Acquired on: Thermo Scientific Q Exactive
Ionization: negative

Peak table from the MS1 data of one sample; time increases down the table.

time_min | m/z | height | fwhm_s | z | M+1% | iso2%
15.14 | 493.993 | 7.0e5 | 6 | - | - | -
15.14 | 616.496 | 4.4e5 | 4 | - | - | -
15.14 | 791.981 | 4.0e5 | 2 | - | - | -
15.14 | 926.965 | 3.7e5 | 5 | - | - | -
15.14 | 776.007 | 3.1e5 | 2 | - | - | -
15.14 | 633.538 | 3.1e5 | 2 | - | - | -
15.14 | 487.002 | 2.8e5 | 5 | - | - | -
15.14 | 779.959 | 2.6e5 | 4 | - | - | -
15.14 | 856.976 | 2.5e5 | 7 | - | - | -
15.14 | 658.975 | 2.4e5 | 6 | - | - | -
15.14 | 238.994 | 9.5e5 | 10 | - | - | -
15.14 | 873.985 | 3.8e5 | 3 | - | - | -
15.14 | 832.981 | 2.8e5 | 3 | - | - | -
15.14 | 858.010 | 2.7e5 | 2 | - | - | -
15.14 | 879.503 | 2.7e5 | 2 | - | - | -
15.15 | 313.104 | 5.4e5 | 5 | - | - | -
15.15 | 821.503 | 4.6e5 | 5 | - | - | -
15.15 | 283.961 | 4.3e5 | 15 | - | - | -
15.15 | 668.976 | 4.2e5 | 2 | - | - | -
15.15 | 562.970 | 3.9e5 | 4 | - | - | -
15.15 | 750.979 | 3.8e5 | 3 | - | - | -
15.15 | 534.493 | 2.3e5 | 4 | - | - | -
15.15 | 550.949 | 7.4e5 | 6 | - | - | -
15.15 | 696.988 | 6.2e5 | 5 | - | - | -
15.15 | 778.991 | 4.7e5 | 5 | - | - | -
15.15 | 672.969 | 3.6e5 | 3 | - | - | -
15.15 | 307.997 | 3.3e5 | 9 | - | - | -
15.15 | 836.977 | 3.0e5 | 3 | - | - | -
15.15 | 539.957 | 1.2e5 | 2 | - | - | -
15.16 | 386.788 | 9.0e5 | 2 | - | - | -
15.16 | 442.992 | 4.0e5 | 8 | - | - | -
15.16 | 322.995 | 2.5e5 | 3 | - | - | -
15.16 | 128.004 | 2.4e5 | 9 | - | - | -
15.16 | 390.000 | 5.2e5 | 7 | - | - | -
15.16 | 594.989 | 3.0e5 | 5 | - | - | -
15.16 | 586.973 | 2.7e5 | 2 | - | - | -
15.16 | 550.624 | 2.6e5 | 3 | - | - | -
15.16 | 165.050 | 1.9e5 | 4 | - | - | -
15.16 | 580.959 | 1.8e5 | 2 | - | - | -
15.17 | 389.290 | 7.8e5 | 34 | - | - | -
15.17 | 387.262 | 5.8e5 | 1 | - | - | -
15.17 | 709.978 | 4.2e5 | 4 | - | - | -
15.17 | 844.962 | 3.9e5 | 3 | - | - | -
15.17 | 627.975 | 3.6e5 | 4 | - | - | -
15.17 | 387.278 | 3.0e5 | 3 | - | - | -
15.17 | 635.990 | 2.1e5 | 2 | - | - | -
15.17 | 265.017 | 2.0e5 | 6 | - | - | -
15.17 | 524.994 | 1.9e5 | 7 | - | - | -
15.17 | 424.982 | 1.8e5 | 2 | - | - | -
15.17 | 575.494 | 3.9e5 | 6 | - | - | -
15.17 | 590.967 | 3.3e5 | 2 | - | - | -
15.17 | 429.024 | 2.1e5 | 8 | - | - | -
15.17 | 512.986 | 1.8e5 | 3 | - | - | -
15.17 | 621.959 | 1.6e5 | 3 | - | - | -
15.18 | 120.016 | 6.5e5 | 5 | - | - | -
15.18 | 360.989 | 4.7e5 | 12 | - | - | -
15.18 | 417.321 | 4.7e5 | 23 | 1 | 16 | -
15.18 | 762.960 | 3.8e5 | 2 | - | - | -
15.18 | 570.986 | 2.7e5 | 2 | - | - | -
15.18 | 511.026 | 2.0e5 | 2 | - | - | -
15.18 | 588.904 | 1.9e5 | 2 | - | - | -
15.18 | 180.977 | 1.9e5 | 21 | - | - | -
15.18 | 551.441 | 1.8e5 | 2 | - | - | -
15.18 | 803.962 | 1.7e5 | 3 | - | - | -
15.18 | 614.986 | 6.2e5 | 7 | - | - | -
15.18 | 532.982 | 5.9e5 | 6 | - | - | -
15.18 | 680.957 | 3.3e5 | 7 | - | - | -
15.18 | 462.937 | 2.2e5 | 9 | - | - | -
15.18 | 628.476 | 1.9e5 | 5 | - | - | -
15.18 | 521.968 | 1.8e5 | 5 | - | - | -
15.18 | 598.954 | 1.8e5 | 2 | - | - | -
15.18 | 797.960 | 1.7e5 | 2 | - | - | -
15.18 | 645.475 | 1.7e5 | 2 | - | - | -
15.18 | 740.976 | 1.6e5 | 5 | - | - | -
15.19 | 223.123 | 8.5e5 | 3 | - | - | -
15.19 | 73.029 | 6.3e5 | 18 | - | - | -
15.19 | 158.989 | 3.7e5 | 47 | - | - | -
15.19 | 754.945 | 1.2e5 | 2 | - | - | -
15.19 | 450.979 | 3.9e5 | 11 | - | - | -
15.20 | 468.945 | 5.6e5 | 10 | - | - | -
15.20 | 182.013 | 4.5e5 | 13 | - | - | -
15.20 | 142.075 | 3.0e5 | 6 | - | - | -
15.20 | 130.061 | 1.6e5 | 3 | - | - | -
15.20 | 365.030 | 2.1e5 | 3 | - | - | -
15.20 | 544.940 | 2.1e5 | 6 | - | - | -
15.21 | 368.976 | 4.8e5 | 12 | - | - | -
15.21 | 242.965 | 3.1e5 | 19 | - | - | -
15.21 | 553.987 | 2.1e5 | 2 | - | - | -
15.21 | 631.954 | 1.5e5 | 5 | - | - | -
15.21 | 94.980 | 8.8e5 | 5 | - | - | -
15.21 | 225.994 | 4.3e5 | 10 | - | - | -
15.21 | 304.939 | 2.7e5 | 15 | - | - | -
15.21 | 137.027 | 2.5e5 | 3 | - | - | -
15.21 | 506.900 | 2.2e5 | 10 | - | - | -
15.21 | 512.985 | 1.4e5 | 2 | - | - | -
15.21 | 86.024 | 1.3e5 | 5 | - | - | -
15.22 | 283.029 | 2.4e5 | 25 | - | - | -
15.22 | 186.038 | 1.6e5 | 4 | - | - | -
15.22 | 670.906 | 1.5e5 | 3 | - | - | -
15.22 | 224.999 | 1.5e5 | 2 | - | - | -
15.22 | 278.986 | 2.5e5 | 15 | - | - | -
15.22 | 96.940 | 2.3e5 | 4 | - | - | -
15.23 | 122.022 | 5.8e5 | 14 | - | - | -
15.23 | 201.020 | 5.6e5 | 7 | - | - | -
15.23 | 386.942 | 3.9e5 | 10 | - | - | -
15.23 | 402.916 | 3.0e5 | 7 | - | - | -
15.23 | 424.898 | 2.5e5 | 7 | - | - | -
15.23 | 117.001 | 2.1e5 | 6 | - | - | -
15.23 | 329.987 | 1.9e5 | 6 | - | - | -
15.23 | 200.054 | 1.8e5 | 5 | - | - | -
15.23 | 375.179 | 1.7e5 | 2 | - | - | -
15.23 | 566.922 | 1.5e5 | 8 | - | - | -
15.23 | 87.045 | 2.6e5 | 22 | - | - | -
15.23 | 118.051 | 2.1e5 | 17 | - | - | -
15.23 | 165.050 | 1.5e5 | 2 | - | - | -
15.23 | 222.034 | 1.4e5 | 5 | - | - | -
15.24 | 126.905 | 7.6e5 | 3 | - | - | -
15.24 | 180.037 | 7.5e5 | 7 | - | - | -
15.24 | 265.074 | 3.9e5 | 7 | - | - | -
15.24 | 313.104 | 3.6e5 | 4 | - | - | -
15.24 | 267.090 | 2.3e5 | 6 | - | - | -
15.24 | 176.044 | 1.4e5 | 3 | - | - | -
15.24 | 284.962 | 1.4e5 | 2 | - | - | -
15.24 | 197.048 | 4.5e5 | 7 | - | - | -
15.24 | 166.983 | 3.7e5 | 6 | - | - | -
15.24 | 222.029 | 2.8e5 | 4 | - | - | -
15.24 | 258.047 | 1.6e5 | 4 | - | - | -
15.24 | 74.023 | 1.3e5 | 6 | - | - | -
15.24 | 400.071 | 1.3e5 | 5 | - | - | -
15.25 | 236.065 | 6.6e5 | 11 | - | - | -
15.25 | 318.068 | 1.9e5 | 3 | - | - | -
15.25 | 137.027 | 2.7e5 | 5 | - | - | -
15.25 | 352.212 | 2.5e5 | 6 | - | - | -
15.25 | 239.039 | 1.6e5 | 3 | - | - | -
15.25 | 227.005 | 1.6e5 | 2 | - | - | -
15.25 | 100.010 | 1.6e5 | 18 | - | - | -
15.25 | 366.965 | 1.2e5 | 7 | - | - | -
15.26 | 120.016 | 1.0e6 | 6 | 1 | 11 | -
15.26 | 121.014 | 7.0e5 | 6 | - | - | -
15.26 | 115.076 | 3.0e5 | 170 | - | - | -
15.26 | 76.970 | 2.4e5 | 6 | - | - | -
15.26 | 215.015 | 2.4e5 | 6 | - | - | -
15.26 | 101.006 | 2.3e5 | 6 | - | - | -
15.26 | 93.046 | 1.7e5 | 7 | - | - | -
15.26 | 426.961 | 1.3e5 | 6 | - | - | -
15.26 | 179.976 | 2.9e5 | 28 | - | - | -
15.27 | 380.934 | 4.2e5 | 18 | - | - | -
15.27 | 484.919 | 1.8e5 | 6 | - | - | -
15.27 | 344.958 | 1.3e5 | 5 | - | - | -
15.27 | 196.994 | 7.9e5 | 10 | - | - | -
15.27 | 115.040 | 4.5e5 | 9 | - | - | -
15.27 | 149.055 | 3.2e5 | 49 | - | - | -
15.27 | 222.917 | 2.9e5 | 4 | - | - | -
15.27 | 261.979 | 2.7e5 | 20 | - | - | -
15.27 | 342.895 | 2.2e5 | 17 | - | - | -
15.27 | 185.076 | 2.2e5 | 19 | - | - | -
15.27 | 390.294 | 1.9e5 | 4 | - | - | -
15.27 | 258.987 | 1.8e5 | 16 | - | - | -
15.27 | 136.051 | 1.3e5 | 19 | - | - | -
15.28 | 97.000 | 2.8e5 | 5 | - | - | -
15.28 | 264.100 | 2.7e5 | 4 | - | - | -
15.28 | 260.892 | 2.0e5 | 30 | - | - | -
15.28 | 328.058 | 1.3e5 | 7 | - | - | -
15.28 | 235.181 | 1.5e5 | 9 | - | - | -
15.29 | 134.047 | 1.1e6 | 84 | - | - | -
15.30 | 286.973 | 3.4e5 | 18 | - | - | -
15.30 | 223.129 | 3.2e5 | 3 | - | - | -
15.30 | 147.068 | 2.9e5 | 6 | - | - | -
15.30 | 527.970 | 2.7e5 | 36 | - | - | -
15.30 | 320.913 | 2.5e5 | 18 | - | - | -
15.30 | 305.197 | 2.0e5 | 3 | - | - | -
15.30 | 549.951 | 1.7e5 | 8 | - | - | -
15.30 | 92.034 | 1.5e5 | 6 | - | - | -
15.30 | 142.075 | 1.4e5 | 3 | - | - | -
15.30 | 233.086 | 2.4e5 | 4 | - | - | -
15.30 | 135.045 | 2.4e5 | 72 | - | - | -
15.30 | 97.001 | 2.3e5 | 3 | - | - | -
15.31 | 160.962 | 1.3e5 | 13 | - | - | -
15.31 | 276.949 | 1.2e5 | 20 | - | - | -
15.32 | 82.003 | 1.8e5 | 4 | - | - | -
15.32 | 262.955 | 1.3e5 | 19 | - | - | -
15.33 | 224.165 | 5.2e5 | 14 | 1 | 18 | -
15.34 | 96.939 | 3.3e5 | 5 | - | - | -
15.35 | 171.139 | 2.8e5 | 171 | - | - | -
15.35 | 92.975 | 2.1e5 | 14 | - | - | -
15.35 | 157.994 | 1.7e5 | 57 | - | - | -
15.36 | 305.194 | 1.5e5 | 4 | - | - | -
15.36 | 186.103 | 1.4e5 | 49 | - | - | -
15.36 | 298.931 | 6.6e5 | 32 | - | - | -
15.36 | 97.000 | 3.5e5 | 9 | - | - | -
15.36 | 98.974 | 2.2e5 | 12 | - | - | -
15.36 | 633.126 | 1.5e5 | 25 | - | - | -
15.36 | 78.981 | 1.3e5 | 11 | - | - | -
15.37 | 176.983 | 5.0e5 | 36 | - | - | -
15.37 | 118.041 | 2.6e5 | 16 | - | - | -
15.37 | 101.061 | 3.4e5 | 51 | - | - | -
15.37 | 222.916 | 2.5e5 | 3 | - | - | -
15.38 | 204.970 | 3.3e5 | 26 | - | - | -
15.38 | 82.003 | 1.5e5 | 2 | - | - | -
15.38 | 240.947 | 1.2e5 | 29 | - | - | -
15.38 | 92.034 | 1.4e5 | 78 | - | - | -
15.38 | 74.024 | 1.3e5 | 163 | - | - | -
15.39 | 76.970 | 1.9e5 | 7 | - | - | -
15.39 | 238.910 | 1.7e5 | 31 | - | - | -
15.39 | 162.940 | 1.2e5 | 6 | - | - | -
15.39 | 101.981 | 2.5e5 | 4 | - | - | -
15.40 | 223.124 | 1.8e5 | 4 | - | - | -
15.40 | 104.035 | 1.7e5 | 11 | - | - | -
15.41 | 168.043 | 2.5e5 | 76 | - | - | -
15.41 | 239.040 | 1.5e5 | 8 | - | - | -
15.41 | 73.029 | 5.6e5 | 6 | - | - | -
15.41 | 83.025 | 5.5e5 | 10 | - | - | -
15.41 | 119.976 | 1.5e5 | 8 | - | - | -
15.42 | 82.003 | 1.6e5 | 9 | - | - | -
15.42 | 76.970 | 2.1e5 | 1 | - | - | -
15.43 | 105.989 | 7.8e5 | 10 | - | - | -
15.43 | 278.000 | 2.0e5 | 7 | - | - | -
15.43 | 141.966 | 1.6e5 | 11 | - | - | -
15.43 | 263.475 | 1.4e5 | 12 | - | - | -
15.43 | 142.075 | 1.3e5 | 6 | - | - | -
15.43 | 236.952 | 6.4e5 | 7 | - | - | -
15.43 | 85.999 | 4.5e5 | 11 | - | - | -
15.43 | 200.023 | 1.2e5 | 4 | - | - | -
15.44 | 116.071 | 8.6e5 | 158 | - | - | -
15.44 | 242.080 | 4.3e5 | 79 | 1 | 13 | -
15.44 | 116.972 | 4.2e5 | 1 | - | - | -
15.44 | 98.974 | 2.3e5 | 3 | - | - | -
15.44 | 115.920 | 1.4e5 | 14 | - | - | -
15.44 | 172.958 | 5.7e5 | 15 | - | - | -
15.44 | 97.001 | 2.5e5 | 6 | - | - | -
15.44 | 235.953 | 2.2e5 | 7 | - | - | -
15.44 | 140.959 | 2.0e5 | 3 | - | - | -
15.44 | 232.979 | 1.3e5 | 14 | - | - | -
15.45 | 76.970 | 2.5e5 | 3 | - | - | -
15.46 | 98.974 | 2.2e5 | 3 | - | - | -
15.46 | 194.905 | 6.8e5 | 34 | - | - | -
15.46 | 85.999 | 5.1e5 | 33 | - | - | -
15.46 | 154.947 | 2.8e5 | 17 | - | - | -
15.46 | 114.934 | 2.0e5 | 7 | - | - | -
15.47 | 283.264 | 1.7e5 | 51 | - | - | -
15.47 | 98.025 | 2.1e5 | 23 | - | - | -
15.48 | 117.929 | 3.5e5 | 11 | 1 | 11 | -
15.50 | 158.939 | 5.0e5 | 31 | - | - | -
15.50 | 138.020 | 4.1e5 | 18 | - | - | -
15.50 | 78.936 | 1.3e5 | 6 | - | - | -
15.50 | 99.926 | 1.9e5 | 13 | - | - | -
15.51 | 157.123 | 5.1e5 | 173 | 1 | 10 | -
15.51 | 129.092 | 1.8e5 | 165 | - | - | -
15.51 | 116.972 | 3.9e5 | 3 | - | - | -
15.51 | 255.233 | 3.4e5 | 168 | 1 | 21 | -
15.52 | 118.041 | 2.4e5 | 57 | - | - | -
15.52 | 199.170 | 1.6e5 | 166 | - | - | -
15.53 | 89.024 | 5.3e5 | 22 | - | - | -
15.53 | 222.914 | 1.2e5 | 6 | - | - | -
15.55 | 97.000 | 3.5e5 | 5 | - | - | -
15.55 | 78.981 | 1.3e5 | 4 | - | - | -
15.57 | 89.024 | 4.3e5 | 2 | - | - | -
15.57 | 305.068 | 3.0e5 | 58 | - | - | -
15.58 | 96.939 | 3.8e5 | 7 | - | - | -
15.59 | 73.029 | 5.5e5 | 150 | - | - | -
15.59 | 87.045 | 2.4e5 | 7 | - | - | -
15.61 | 138.020 | 4.1e5 | 7 | - | - | -
15.61 | 97.000 | 3.5e5 | 3 | - | - | -
15.61 | 78.981 | 1.3e5 | 4 | - | - | -
15.67 | 87.045 | 2.3e5 | 138 | - | - | -
15.67 | 76.970 | 2.0e5 | 23 | - | - | -
15.70 | 89.024 | 4.9e5 | 3 | - | - | -
15.73 | 293.176 | 6.0e5 | 169 | 1 | 21 | -
15.73 | 96.940 | 3.1e5 | 10 | - | - | -
15.73 | 147.067 | 1.7e5 | 16 | - | - | -
15.73 | 281.108 | 1.0e6 | 16 | - | - | -
15.73 | 251.097 | 1.4e5 | 14 | - | - | -
15.74 | 89.024 | 4.7e5 | 2 | - | - | -
15.77 | 264.100 | 1.6e5 | 11 | - | - | -
15.77 | 117.019 | 1.4e5 | 150 | - | - | -
15.78 | 282.111 | 1.4e5 | 14 | - | - | -
15.79 | 138.020 | 4.1e5 | 4 | - | - | -
15.80 | 78.936 | 1.3e5 | 4 | - | - | -
15.81 | 140.960 | 2.1e5 | 1 | - | - | -
15.82 | 97.000 | 3.7e5 | 4 | - | - | -
15.82 | 78.982 | 1.4e5 | 4 | - | - | -
15.83 | 138.020 | 3.9e5 | 1 | - | - | -
15.84 | 101.024 | 2.5e5 | 39 | - | - | -
15.85 | 96.939 | 3.8e5 | 4 | - | - | -
15.85 | 78.936 | 1.4e5 | 9 | - | - | -
15.85 | 116.972 | 2.0e5 | 19 | - | - | -
15.86 | 105.989 | 9.4e5 | 151 | - | - | -
15.86 | 134.895 | 2.6e5 | 21 | - | - | -
15.86 | 97.000 | 3.7e5 | 6 | - | - | -
15.87 | 140.965 | 5.8e5 | 3 | - | - | -
15.87 | 96.939 | 3.3e5 | 1 | - | - | -
15.89 | 138.020 | 3.9e5 | 3 | - | - | -
15.91 | 141.071 | 1.0e6 | 2 | - | - | -
15.94 | 278.000 | 1.9e5 | 13 | - | - | -
15.94 | 76.970 | 1.9e5 | 33 | - | - | -
15.95 | 92.975 | 2.6e5 | 35 | - | - | -
15.95 | 320.047 | 1.2e5 | 13 | - | - | -
15.96 | 138.020 | 3.9e5 | 7 | - | - | -
15.99 | 78.981 | 1.3e5 | 9 | - | - | -
16.02 | 140.963 | 8.5e5 | 7 | 1 | 4 | -
16.02 | 612.147 | 1.3e5 | 48 | - | - | -
16.03 | 141.071 | 7.0e5 | 3 | - | - | -
16.05 | 611.144 | 4.0e5 | 64 | - | - | -
16.05 | 426.022 | 3.2e5 | 70 | - | - | -
16.05 | 78.982 | 1.2e5 | 4 | - | - | -
16.06 | 115.003 | 2.4e5 | 35 | - | - | -
16.06 | 96.939 | 3.7e5 | 3 | - | - | -
16.06 | 78.936 | 1.4e5 | 7 | - | - | -
16.09 | 141.069 | 7.2e5 | 3 | 1 | 5 | -
16.09 | 78.981 | 1.3e5 | 3 | - | - | -
16.09 | 96.938 | 3.5e5 | 2 | - | - | -
16.12 | 97.000 | 4.0e5 | 4 | - | - | -
16.13 | 101.061 | 2.2e5 | 4 | - | - | -
16.15 | 96.999 | 1.4e5 | 2 | - | - | -
16.15 | 140.963 | 6.4e5 | 6 | - | - | -
16.16 | 115.003 | 3.0e5 | 3 | - | - | -
16.16 | 306.076 | 4.0e5 | 160 | - | - | -
16.17 | 505.988 | 8.9e5 | 56 | - | - | -
16.17 | 141.071 | 6.4e5 | 5 | 1 | 5 | -
16.17 | 92.975 | 2.6e5 | 9 | - | - | -
16.17 | 425.080 | 1.2e5 | 74 | 1 | 22 | -
16.18 | 140.962 | 5.9e5 | 2 | - | - | -
16.19 | 235.953 | 1.6e5 | 13 | - | - | -
16.20 | 115.003 | 3.0e5 | 4 | - | - | -
16.21 | 87.009 | 2.0e5 | 14 | - | - | -
16.22 | 140.964 | 5.1e5 | 5 | - | - | -
16.23 | 97.000 | 5.3e5 | 4 | - | - | -
16.23 | 101.024 | 2.8e5 | 23 | - | - | -
16.25 | 140.962 | 5.5e5 | 3 | - | - | -
16.25 | 203.023 | 2.4e5 | 134 | - | - | -
16.25 | 101.061 | 2.3e5 | 30 | - | - | -
16.26 | 114.936 | 1.5e5 | 89 | - | - | -
16.26 | 96.939 | 5.6e5 | 3 | - | - | -
16.26 | 115.003 | 3.1e5 | 4 | - | - | -
16.26 | 87.009 | 2.5e5 | 3 | - | - | -
16.26 | 85.029 | 1.5e5 | 9 | - | - | -
16.26 | 482.961 | 1.5e5 | 24 | - | - | -
16.26 | 143.071 | 1.3e5 | 148 | - | - | -
16.27 | 198.918 | 3.5e5 | 48 | - | - | -
16.27 | 98.974 | 3.4e5 | 78 | - | - | -
16.27 | 202.026 | 1.8e5 | 130 | - | - | -
16.27 | 521.982 | 1.8e5 | 33 | - | - | -
16.30 | 101.024 | 2.9e5 | 104 | - | - | -
16.30 | 92.975 | 2.8e5 | 2 | - | - | -
16.30 | 195.051 | 2.7e5 | 36 | - | - | -
16.30 | 115.003 | 2.8e5 | 2 | - | - | -
16.30 | 122.033 | 1.6e5 | 69 | - | - | -
16.31 | 129.055 | 2.4e5 | 66 | - | - | -
16.31 | 97.000 | 5.7e5 | 2 | - | - | -
16.31 | 78.981 | 2.0e5 | 6 | - | - | -
16.32 | 89.024 | 5.6e5 | 132 | - | - | -
16.32 | 238.981 | 1.2e5 | 46 | - | - | -
16.33 | 78.937 | 2.0e5 | 3 | - | - | -
16.33 | 80.963 | 1.2e5 | 49 | - | - | -
16.34 | 456.846 | 1.5e5 | 47 | - | - | -
16.34 | 336.887 | 3.0e5 | 67 | - | - | -
16.35 | 92.975 | 2.8e5 | 6 | - | - | -
16.35 | 147.030 | 1.8e5 | 59 | - | - | -
16.35 | 166.014 | 1.5e5 | 74 | - | - | -
16.37 | 96.939 | 5.8e5 | 7 | - | - | -
16.37 | 141.069 | 3.7e5 | 1 | - | - | -
16.38 | 85.029 | 1.7e5 | 7 | - | - | -
16.40 | 314.905 | 4.1e5 | 53 | - | - | -
16.40 | 191.103 | 3.0e5 | 5 | - | - | -
16.41 | 292.923 | 2.8e5 | 35 | - | - | -
16.41 | 94.972 | 1.3e5 | 142 | - | - | -
16.42 | 129.055 | 2.3e5 | 95 | - | - | -
16.43 | 140.963 | 3.9e5 | 2 | - | - | -
16.44 | 141.069 | 3.8e5 | 2 | - | - | -
16.44 | 96.939 | 5.6e5 | 7 | - | - | -
16.44 | 190.936 | 3.0e5 | 3 | - | - | -
16.44 | 72.993 | 1.3e5 | 136 | - | - | -
16.45 | 176.936 | 1.0e6 | 41 | - | - | -
16.47 | 96.939 | 5.0e5 | 6 | - | - | -
16.48 | 412.882 | 2.0e5 | 42 | - | - | -
16.48 | 434.864 | 1.6e5 | 47 | - | - | -
16.49 | 140.964 | 3.7e5 | 4 | - | - | -
16.49 | 92.975 | 2.7e5 | 4 | - | - | -
16.49 | 78.937 | 1.9e5 | 6 | - | - | -
16.49 | 97.000 | 5.6e5 | 8 | - | - | -
16.49 | 87.009 | 3.1e5 | 14 | - | - | -
16.49 | 78.981 | 1.9e5 | 6 | - | - | -
16.50 | 140.962 | 3.5e5 | 1 | - | - | -
16.50 | 190.934 | 3.0e5 | 1 | - | - | -
16.50 | 141.069 | 2.7e5 | 3 | - | - | -
16.50 | 158.925 | 1.4e5 | 39 | - | - | -
16.51 | 129.019 | 2.0e5 | 58 | - | - | -
16.51 | 96.999 | 2.0e5 | 2 | - | - | -
16.51 | 112.012 | 1.5e5 | 55 | - | - | -
16.53 | 159.965 | 2.0e5 | 58 | - | - | -
16.53 | 85.029 | 1.9e5 | 30 | - | - | -
16.54 | 87.009 | 2.9e5 | 3 | - | - | -
16.54 | 115.003 | 2.2e5 | 6 | - | - | -
16.55 | 140.963 | 3.6e5 | 4 | - | - | -
16.55 | 92.975 | 2.7e5 | 6 | - | - | -
16.55 | 78.936 | 1.9e5 | 4 | - | - | -
16.56 | 87.009 | 2.8e5 | 4 | - | - | -
16.56 | 78.981 | 1.6e5 | 3 | - | - | -
16.57 | 173.009 | 2.6e5 | 58 | - | - | -
16.58 | 96.939 | 4.7e5 | 3 | - | - | -
